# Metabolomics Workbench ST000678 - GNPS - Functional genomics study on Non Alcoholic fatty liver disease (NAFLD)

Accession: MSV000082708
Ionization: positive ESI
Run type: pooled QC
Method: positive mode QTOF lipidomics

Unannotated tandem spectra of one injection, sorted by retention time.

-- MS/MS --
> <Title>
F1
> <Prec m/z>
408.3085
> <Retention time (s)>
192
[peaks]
81.0192|15%
94.0277|5%
149.0217|24%
150.0878|4%
164.1043|5%
167.0330|5%
178.1193|8%
192.1357|9%
206.1489|11%
220.1666|12%
221.1739|83%
222.1823|6%
249.2077|8%
250.1771|91%
266.1703|28%
278.2078|4%
294.1662|5%
294.2074|4%
307.2478|5%
362.3058|27%
391.2827|18%
408.3085|100%

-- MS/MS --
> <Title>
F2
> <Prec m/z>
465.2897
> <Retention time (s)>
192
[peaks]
139.9984|1%
322.2134|2%
323.2264|100%
325.2105|3%
341.2397|4%
364.2448|8%
383.2155|2%
383.2468|16%
383.2896|3%
405.2293|100%
405.2717|3%
405.3695|1%
423.2290|3%
424.2729|7%
424.3061|3%
424.3234|7%
429.3808|2%
447.3828|5%
448.2838|3%

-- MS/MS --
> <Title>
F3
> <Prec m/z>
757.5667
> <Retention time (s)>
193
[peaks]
367.2852|3%
413.2676|100%
697.5193|6%
698.4042|2%

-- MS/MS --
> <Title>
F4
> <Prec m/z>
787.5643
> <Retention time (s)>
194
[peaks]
184.0720|1%
309.2094|16%
383.2482|6%
383.2653|1%
401.2558|3%
443.2678|67%
475.2952|1%
503.2150|1%
628.4658|1%
635.4907|6%
653.5041|7%
667.5197|10%
705.4733|2%
727.4486|1%
727.4778|1%
727.5399|30%
727.5955|1%
770.4638|1%
787.5635|100%

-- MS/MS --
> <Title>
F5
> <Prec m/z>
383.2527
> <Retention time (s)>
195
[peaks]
291.2713|3%
301.1421|8%
323.2259|100%
324.2212|2%
324.2432|1%
341.2332|2%
365.3054|1%
383.2549|54%

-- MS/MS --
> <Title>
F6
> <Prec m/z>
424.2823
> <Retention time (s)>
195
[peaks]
96.9928|1%
237.1474|18%
266.1510|4%
282.1413|1%
310.1398|2%
323.2253|100%
324.2292|1%
341.2391|3%
364.2537|6%
383.2471|9%
383.2822|6%
424.2806|46%

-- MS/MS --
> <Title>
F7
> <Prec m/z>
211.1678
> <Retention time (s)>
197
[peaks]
95.0798|55%
133.1058|28%
149.0558|29%
152.0762|10%
152.1302|10%
169.1050|83%
175.1451|32%
193.1579|100%

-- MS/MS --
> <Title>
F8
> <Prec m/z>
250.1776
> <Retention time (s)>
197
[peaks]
59.0608|19%
108.0830|25%
124.0927|54%
132.0843|18%
166.1308|98%
204.1877|52%
204.1981|86%
208.1803|17%
215.1266|100%

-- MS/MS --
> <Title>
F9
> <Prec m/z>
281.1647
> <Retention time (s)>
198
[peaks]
65.0400|1%
93.0348|2%
94.0345|2%
121.0282|3%
122.0324|3%
123.0293|2%
127.0846|2%
149.0222|53%
150.0257|73%
151.0277|100%
155.0891|1%
205.0831|5%
206.0887|10%
207.0889|24%
239.1528|1%
281.1665|35%

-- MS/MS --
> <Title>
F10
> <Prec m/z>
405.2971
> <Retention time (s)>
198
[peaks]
59.0598|1%
227.1645|2%
229.1996|5%
322.1985|6%
322.2293|1%
322.2419|1%
323.2277|68%
345.2198|7%
363.2116|1%
364.2447|8%
364.2708|1%
387.3336|2%
388.3301|2%
405.3013|100%

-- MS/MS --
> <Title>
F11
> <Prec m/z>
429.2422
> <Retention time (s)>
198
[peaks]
59.0631|24%
144.9234|1%
165.0839|1%
327.2219|1%
328.2274|2%
411.3476|3%
429.2387|100%

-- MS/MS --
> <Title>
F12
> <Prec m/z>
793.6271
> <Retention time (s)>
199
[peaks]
123.1172|1%
136.0415|6%
163.1502|1%
206.1501|2%
220.1665|1%
221.1740|8%
244.1944|1%
249.1750|4%
250.1782|6%
266.1738|5%
273.2584|3%
294.1687|1%
362.3114|2%
391.2965|3%
403.3544|1%
408.2934|100%
487.3081|2%
711.4722|2%
733.4996|2%
793.6211|19%

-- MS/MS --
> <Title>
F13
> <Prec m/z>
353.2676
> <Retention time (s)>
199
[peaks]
59.0622|3%
74.0974|11%
75.1021|2%
127.0894|2%
156.1007|1%
319.2987|5%
336.3243|6%
353.2656|100%

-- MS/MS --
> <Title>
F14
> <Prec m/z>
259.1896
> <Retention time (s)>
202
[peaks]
88.1145|12%
98.9751|39%
129.0735|9%
158.0103|100%
200.1452|4%
240.9838|8%

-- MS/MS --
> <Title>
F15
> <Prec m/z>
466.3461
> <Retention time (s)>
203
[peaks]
59.0623|37%
74.1000|2%
75.0999|1%
136.0394|3%
207.0325|2%
217.1926|2%
324.2325|9%
406.2363|6%
408.2959|54%
430.3988|4%
449.1320|1%
449.3608|2%
466.3447|100%

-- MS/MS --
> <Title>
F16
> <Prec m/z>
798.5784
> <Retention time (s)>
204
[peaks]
136.0393|4%
149.0231|12%
149.1355|1%
167.0331|5%
177.1612|1%
217.1913|1%
221.1806|1%
261.1440|2%
266.1805|2%
273.2559|2%
279.1466|1%
279.1625|4%
391.2842|78%
394.2997|1%
408.2922|100%
639.4959|1%
742.4389|1%
798.5822|29%

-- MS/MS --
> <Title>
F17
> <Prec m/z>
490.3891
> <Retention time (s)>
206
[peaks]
99.0902|8%
100.1134|100%
124.9990|9%
149.0203|5%
184.0867|25%
391.2993|8%
455.3862|17%
473.3530|13%

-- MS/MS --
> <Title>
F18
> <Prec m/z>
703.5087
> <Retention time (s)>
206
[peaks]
85.1024|2%
89.0619|3%
133.0887|3%
301.1400|10%
313.1603|1%
341.3419|1%
425.3280|2%
643.3280|9%
643.3572|5%
661.3126|8%
661.3398|2%
662.2693|1%
662.2944|3%
662.3135|9%
686.4054|1%
695.0000|11%
703.5100|100%

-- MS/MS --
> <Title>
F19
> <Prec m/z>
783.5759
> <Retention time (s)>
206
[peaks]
301.1293|2%
393.2972|100%
413.2690|42%
783.5836|59%

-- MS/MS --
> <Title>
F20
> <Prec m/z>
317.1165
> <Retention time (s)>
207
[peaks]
59.0660|2%
102.0925|4%
256.9620|15%
300.1387|3%
300.1595|2%
300.1901|1%
317.1134|100%

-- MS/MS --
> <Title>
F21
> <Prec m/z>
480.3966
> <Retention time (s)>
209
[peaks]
59.0622|3%
88.0749|2%
88.1125|63%
89.1150|25%
133.0826|4%
167.9935|13%
195.1144|2%
207.0354|2%
281.0395|3%
281.2069|3%
338.1983|6%
393.2155|9%
436.2764|3%
445.3636|8%
445.3790|4%
450.2865|3%
451.3009|4%
462.2453|6%
463.3547|5%
463.3840|23%
463.4115|2%
480.3957|100%

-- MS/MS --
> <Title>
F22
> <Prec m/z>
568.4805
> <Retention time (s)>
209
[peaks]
89.0610|2%
113.1285|2%
133.0907|2%
139.1070|1%
221.1458|2%
265.1680|1%
283.1748|1%
289.2025|2%
327.2007|1%
486.3400|1%
510.3871|3%
550.4718|2%
551.3746|3%
551.4502|29%
551.4774|4%
568.4811|100%

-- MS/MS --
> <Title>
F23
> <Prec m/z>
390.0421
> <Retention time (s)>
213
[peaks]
57.0702|5%
59.0620|5%
121.0259|7%
149.0207|100%
150.0250|97%
167.0253|36%
168.0407|20%
373.3153|12%

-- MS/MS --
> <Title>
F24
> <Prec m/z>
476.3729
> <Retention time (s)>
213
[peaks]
83.0849|3%
86.0686|11%
86.0765|3%
88.1132|61%
221.1397|2%
309.2669|8%
313.2737|8%
357.1802|11%
416.3463|6%
440.3826|6%
441.2960|9%
441.3508|12%
458.3645|21%
459.2867|40%
459.3055|24%
459.3704|13%
476.3662|100%

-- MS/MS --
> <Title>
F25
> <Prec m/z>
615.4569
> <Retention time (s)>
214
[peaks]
89.0573|2%
89.0677|1%
131.0712|1%
133.0844|3%
155.1009|1%
175.0970|1%
177.1077|2%
199.1212|1%
221.1399|2%
265.1671|3%
341.3547|2%
353.2141|2%
385.3803|1%
480.8002|2%
495.2352|2%
606.9366|20%
606.9781|1%
615.4547|100%

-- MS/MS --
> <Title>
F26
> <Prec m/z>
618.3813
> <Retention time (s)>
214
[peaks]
88.0708|1%
88.1115|17%
531.2746|2%
618.3792|100%

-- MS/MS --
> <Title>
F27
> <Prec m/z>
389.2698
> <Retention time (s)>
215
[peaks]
69.0702|8%
71.0850|4%
101.0618|5%
111.0453|8%
111.0904|2%
111.1156|6%
112.0475|4%
113.1287|4%
129.0531|19%
129.1285|3%
130.0589|10%
147.0636|5%
149.0223|100%
167.0330|12%
241.1790|5%
242.1842|7%
259.1920|7%
260.1944|8%
277.1422|5%
279.1548|6%
372.3194|70%
389.2661|61%

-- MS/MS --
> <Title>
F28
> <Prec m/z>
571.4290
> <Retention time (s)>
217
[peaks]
89.0605|3%
133.0834|4%
155.0969|1%
177.1061|1%
177.1206|2%
221.1280|1%
221.1403|1%
265.1566|1%
341.3466|1%
355.7862|1%
385.3760|2%
413.2539|2%
413.2760|5%
428.2535|3%
436.7814|3%
473.4153|1%
511.3003|1%
527.3013|1%
562.9125|24%
563.4367|1%
569.5859|1%
571.4266|100%

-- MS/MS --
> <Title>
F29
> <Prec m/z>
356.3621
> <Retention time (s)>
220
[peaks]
59.0622|100%
88.1099|12%
161.0909|8%
249.1782|9%
249.1885|6%
253.1351|3%
298.3065|20%
339.1863|7%

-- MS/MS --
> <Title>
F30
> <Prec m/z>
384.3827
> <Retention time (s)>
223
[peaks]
88.1147|3%
288.9439|4%
301.1341|6%
302.1302|5%
302.1460|23%
348.3621|1%
366.3209|3%
366.3532|1%
366.3629|8%
366.3777|27%
367.2674|12%
367.3630|4%
384.3861|100%

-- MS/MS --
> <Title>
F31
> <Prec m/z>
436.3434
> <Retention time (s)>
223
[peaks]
57.0688|1%
71.0868|2%
71.0950|1%
113.1292|5%
149.0211|52%
159.1178|1%
167.0320|11%
261.1551|2%
279.1568|12%
309.2486|2%
353.1745|3%
376.2692|4%
377.1205|9%
377.1499|2%
385.3416|1%
391.2853|64%
395.2892|2%
401.3187|4%
419.3354|2%
419.3712|13%
419.3990|1%
436.3409|100%

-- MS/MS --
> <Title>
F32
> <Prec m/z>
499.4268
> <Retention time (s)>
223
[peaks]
59.0630|19%
109.0799|2%
338.2340|1%
373.9989|1%
381.3099|2%
499.4258|100%

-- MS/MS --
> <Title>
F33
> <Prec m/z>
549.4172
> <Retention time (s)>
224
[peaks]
89.0632|3%
133.0819|4%
204.9730|3%
271.1139|1%
317.0838|1%
317.1115|21%
489.2533|60%
531.4471|5%
540.9051|14%
549.4140|100%

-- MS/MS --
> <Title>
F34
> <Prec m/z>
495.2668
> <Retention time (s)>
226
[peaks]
155.0070|2%
189.0180|2%
301.1413|4%
322.3450|8%
323.3492|36%
340.3492|1%
340.3680|3%
341.3631|18%
374.8417|1%
375.2568|6%
413.2664|100%
414.1105|1%
420.3247|3%
421.3335|2%
435.2076|1%
435.2340|1%
452.3296|3%
477.2252|4%
477.3313|4%
477.3607|19%
495.2596|36%

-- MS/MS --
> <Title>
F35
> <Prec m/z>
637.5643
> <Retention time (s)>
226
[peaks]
59.0603|7%
88.1115|1%
133.0812|2%
147.1115|1%
226.1829|3%
244.1877|8%
302.1554|2%
317.1117|2%
336.3363|5%
337.0373|5%
381.2303|1%
413.2651|1%
525.1779|13%
575.3733|1%
577.2623|2%
577.3233|2%
579.5094|7%
581.2050|1%
581.2418|45%
628.9675|4%
637.5577|100%

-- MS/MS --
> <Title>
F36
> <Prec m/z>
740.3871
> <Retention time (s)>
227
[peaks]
88.1128|100%
184.0696|29%
219.1799|14%
304.0908|47%
350.3423|73%
355.3531|25%
413.2458|12%
413.2680|46%
472.2852|21%
522.2452|15%
522.2644|61%
557.4689|31%
681.4631|25%
696.2510|69%
696.3311|34%
723.4406|37%
738.0389|27%

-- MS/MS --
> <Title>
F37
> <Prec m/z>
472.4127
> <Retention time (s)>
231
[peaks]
59.0621|30%
89.1190|1%
102.1253|9%
178.0706|2%
194.0866|1%
195.0690|3%
301.1376|3%
338.2089|2%
409.3712|4%
413.2660|70%
414.2504|2%
414.2719|31%
437.3706|5%
455.3252|2%
472.4100|100%

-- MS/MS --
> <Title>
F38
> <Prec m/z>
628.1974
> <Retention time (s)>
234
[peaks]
73.0484|2%
149.0442|2%
207.0310|5%
223.0631|20%
241.0725|4%
266.9974|14%
281.0504|15%
297.0841|7%
341.0160|15%
355.0696|82%
371.1010|100%
389.1122|2%
429.0903|15%
445.1177|24%
593.1576|6%
611.1539|3%
611.1780|3%
628.1960|73%

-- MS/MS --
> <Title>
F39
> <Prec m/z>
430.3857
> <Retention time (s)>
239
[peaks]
71.0849|1%
88.1209|1%
98.0905|1%
116.1040|1%
156.1367|1%
174.1489|5%
297.2798|24%
317.0926|3%
318.0878|1%
342.0117|1%
370.1728|1%
395.3080|1%
395.3523|1%
412.3691|4%
413.3664|5%
430.3902|100%

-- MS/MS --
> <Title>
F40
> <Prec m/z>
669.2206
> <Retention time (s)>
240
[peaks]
59.0632|16%
59.0690|3%
128.9505|1%
219.1710|36%
278.8978|5%
278.9221|1%
278.9320|4%
279.0926|45%
279.1265|2%
279.1533|11%
279.1895|5%
413.2617|24%
413.2845|3%
429.2452|4%
573.1987|2%
596.3659|2%
607.0257|2%
609.1749|4%
609.3491|4%
669.2220|100%

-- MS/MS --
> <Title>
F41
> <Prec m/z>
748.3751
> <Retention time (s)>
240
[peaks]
184.0718|17%
238.0203|1%
294.0902|2%
322.1179|1%
323.1806|1%
341.0930|2%
358.3658|1%
378.1801|2%
413.2708|1%
448.2227|1%
478.2270|2%
486.1450|3%
507.1862|1%
542.2072|7%
619.3215|1%
730.5278|6%
730.5515|4%
730.5756|1%
748.3735|100%

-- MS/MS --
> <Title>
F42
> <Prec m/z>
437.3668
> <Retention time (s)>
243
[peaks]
57.0726|1%
71.0867|2%
113.1315|3%
114.1344|1%
149.0223|55%
150.0256|25%
167.0332|11%
168.0364|4%
217.0521|2%
242.2659|2%
261.0431|4%
261.1473|2%
262.1511|4%
279.1579|6%
280.1616|9%
366.3204|1%
377.1267|12%
384.3329|2%
391.2849|10%
392.2878|100%
396.2937|5%
420.3647|2%

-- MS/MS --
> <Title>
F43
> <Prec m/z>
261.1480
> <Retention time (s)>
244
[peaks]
98.9734|63%
99.9822|58%
121.0286|6%
139.9978|21%
141.0052|45%
149.0221|100%
158.9962|58%
159.0377|29%
201.0494|25%

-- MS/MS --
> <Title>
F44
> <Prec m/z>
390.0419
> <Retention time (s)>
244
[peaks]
149.0227|100%
167.0322|31%
261.1438|12%
279.1655|41%
311.2952|13%
355.2759|56%

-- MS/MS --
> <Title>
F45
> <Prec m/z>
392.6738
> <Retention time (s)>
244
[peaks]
57.0724|3%
71.0868|5%
72.0901|1%
113.1323|3%
114.1356|2%
121.0283|3%
122.0316|1%
149.0226|100%
150.0258|66%
167.0333|14%
168.0365|8%
261.1477|2%
262.1519|3%
279.1588|5%
280.1627|9%

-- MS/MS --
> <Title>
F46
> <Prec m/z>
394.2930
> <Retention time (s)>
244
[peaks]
57.0709|2%
58.0756|1%
71.0877|4%
72.0894|2%
113.1315|4%
114.1360|4%
122.0338|1%
149.0227|60%
150.0263|78%
151.0279|89%
152.0303|35%
167.0334|5%
168.0355|9%
169.0387|17%
170.0418|6%
263.1541|3%
264.1548|3%
280.1627|3%
281.1629|8%
282.1671|9%
377.3444|2%
394.2925|100%

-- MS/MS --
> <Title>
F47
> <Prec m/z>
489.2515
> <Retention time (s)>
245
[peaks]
56.9662|2%
99.0894|3%
117.0023|1%
160.9900|9%
169.0885|4%
203.1261|1%
204.9812|23%
205.0113|1%
222.9986|2%
229.1057|2%
246.9943|1%
273.1165|12%
291.1233|1%
291.1390|1%
295.1978|1%
303.1218|2%
317.1073|58%
335.1195|4%
377.1264|16%
416.2491|1%
429.2475|1%
489.2527|100%

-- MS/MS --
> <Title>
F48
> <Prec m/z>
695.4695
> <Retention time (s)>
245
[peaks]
219.1732|48%
242.1153|2%
407.2711|2%
408.2595|4%
413.2683|1%
415.2620|11%
460.2852|3%
579.5385|11%
580.4913|4%
580.5372|100%
622.3932|3%
678.4420|40%
678.5248|2%

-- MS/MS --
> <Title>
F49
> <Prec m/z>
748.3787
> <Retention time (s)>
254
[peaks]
184.0730|19%
238.0260|1%
294.0898|2%
322.1195|1%
353.1864|1%
378.1827|3%
448.2260|1%
478.2382|1%
486.1437|2%
542.2065|10%
730.5384|7%
746.1646|1%
748.3745|100%

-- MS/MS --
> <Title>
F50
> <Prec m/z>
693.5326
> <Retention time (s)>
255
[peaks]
173.1579|1%
184.0697|1%
301.1388|19%
302.1411|17%
303.1468|13%
327.7507|2%
347.2423|3%
413.2691|42%
414.2708|68%
415.2731|67%
423.3132|1%
578.5420|2%
633.2109|3%
633.2563|1%
633.4215|2%
635.4283|1%
685.0203|4%
693.5229|100%

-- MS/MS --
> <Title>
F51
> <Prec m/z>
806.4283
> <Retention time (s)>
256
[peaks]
59.0626|3%
175.1199|1%
184.0706|7%
301.1392|1%
413.2617|18%
414.2705|34%
415.2761|23%
416.2701|5%
416.2855|7%
552.3508|3%
647.4641|3%
665.5030|5%
665.5295|6%
746.4768|2%
748.3632|6%
748.5319|4%
748.5761|5%
753.3025|2%
771.5254|4%
788.5269|3%
803.8676|1%
806.4244|100%

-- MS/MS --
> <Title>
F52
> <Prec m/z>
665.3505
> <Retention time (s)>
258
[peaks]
59.0636|1%
119.0859|13%
131.0840|2%
133.0641|12%
235.1472|2%
237.1612|14%
275.1529|2%
279.1196|2%
279.1344|1%
307.1177|4%
395.1895|2%
411.1752|11%
411.1929|3%
429.1886|7%
441.2018|6%
545.2689|4%
604.9886|2%
605.3342|3%
607.2073|1%
630.2866|1%
663.2260|2%
665.3450|100%

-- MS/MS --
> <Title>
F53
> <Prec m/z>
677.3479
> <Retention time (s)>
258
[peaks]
59.0622|5%
59.0725|1%
287.1700|1%
398.3025|1%
399.2008|3%
413.2532|1%
513.2619|2%
579.5208|1%
579.5400|4%
579.5691|3%
617.1745|5%
617.2032|1%
617.2505|3%
617.2756|3%
619.2971|1%
659.4094|1%
660.5480|1%
677.3463|100%

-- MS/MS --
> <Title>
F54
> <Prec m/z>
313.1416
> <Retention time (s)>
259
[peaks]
59.0623|2%
65.0462|1%
85.0992|2%
91.0557|74%
121.0236|3%
121.1055|3%
149.0228|100%
170.1187|2%
205.0884|20%
229.1441|2%
239.0754|5%
271.1317|2%
281.2527|2%
296.2339|2%
313.1431|53%

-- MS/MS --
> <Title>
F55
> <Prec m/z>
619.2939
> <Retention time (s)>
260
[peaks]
589.2762|4%
619.3000|100%

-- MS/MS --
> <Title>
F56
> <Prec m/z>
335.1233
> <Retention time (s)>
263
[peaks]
59.0622|1%
88.1152|1%
123.0791|1%
149.0218|5%
192.1106|1%
210.0937|1%
217.0550|1%
223.0972|1%
228.9050|1%
251.1503|1%
252.1297|1%
252.2107|4%
254.1053|1%
256.9639|2%
274.9784|2%
293.1558|1%
293.1848|1%
299.1455|1%
300.1890|1%
317.2133|1%
318.2227|1%
335.1261|100%

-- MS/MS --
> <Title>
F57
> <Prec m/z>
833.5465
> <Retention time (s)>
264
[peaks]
163.1102|2%
219.1741|11%
362.1733|2%
380.1843|1%
468.2140|1%
486.2263|2%
524.2770|3%
542.2850|4%
580.3292|1%
592.2685|1%
598.3447|1%
630.3167|1%
648.3316|2%
658.3854|1%
686.3821|5%
704.3911|10%
742.4431|2%
760.4539|8%
798.5224|1%
816.5155|2%
833.5433|100%

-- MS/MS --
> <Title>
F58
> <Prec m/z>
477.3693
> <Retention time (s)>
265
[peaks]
59.0628|44%
86.0712|6%
87.0737|3%
87.0931|4%
88.1167|1%
149.0173|7%
151.1429|6%
197.0784|3%
356.9365|4%
376.2775|5%
391.2896|11%
417.1640|12%
436.3030|4%
436.3211|1%
442.2745|3%
460.2661|7%
460.2932|13%
460.3603|7%
477.3716|100%

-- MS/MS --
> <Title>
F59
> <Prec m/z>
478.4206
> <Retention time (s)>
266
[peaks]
88.0760|1%
88.1126|100%
281.0517|2%
355.0690|2%
371.1022|3%
443.3900|2%
461.3526|11%

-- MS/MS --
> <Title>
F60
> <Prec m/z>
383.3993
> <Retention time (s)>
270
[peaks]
59.0630|1%
81.0736|4%
177.1609|2%
247.2450|7%
257.0068|4%
301.1393|100%
323.2260|11%
324.3193|3%
365.3203|5%

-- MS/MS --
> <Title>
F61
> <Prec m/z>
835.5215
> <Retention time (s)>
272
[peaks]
163.1135|6%
219.1731|26%
280.0936|15%
385.2737|3%
386.2786|7%
442.1906|10%
498.2500|3%
498.2723|5%
544.2573|12%
566.2548|9%
582.3651|4%
600.3167|5%
622.3218|6%
650.3191|8%
706.3780|37%
715.4452|4%
716.4174|7%
762.4374|48%
762.4845|5%
817.5616|4%
818.4976|100%
832.8612|3%

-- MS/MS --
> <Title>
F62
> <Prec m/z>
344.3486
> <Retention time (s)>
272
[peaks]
77.0397|2%
88.1167|1%
98.9855|6%
152.0630|4%
153.0688|2%
161.1308|1%
174.9910|5%
215.0241|5%
228.0877|1%
229.0995|1%
251.0009|7%
251.0377|1%
251.0488|3%
257.1664|1%
284.1647|1%
302.1448|3%
303.1501|10%
309.2416|1%
327.0087|14%
327.0766|66%
327.1985|11%
344.3498|100%

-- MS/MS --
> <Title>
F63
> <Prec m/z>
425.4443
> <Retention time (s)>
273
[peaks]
88.0739|8%
88.1115|100%
102.1244|5%
149.0248|7%
239.1485|1%
240.1470|1%
327.2989|7%
365.2675|8%
407.3759|3%
408.3351|5%
408.3593|6%
425.4430|20%
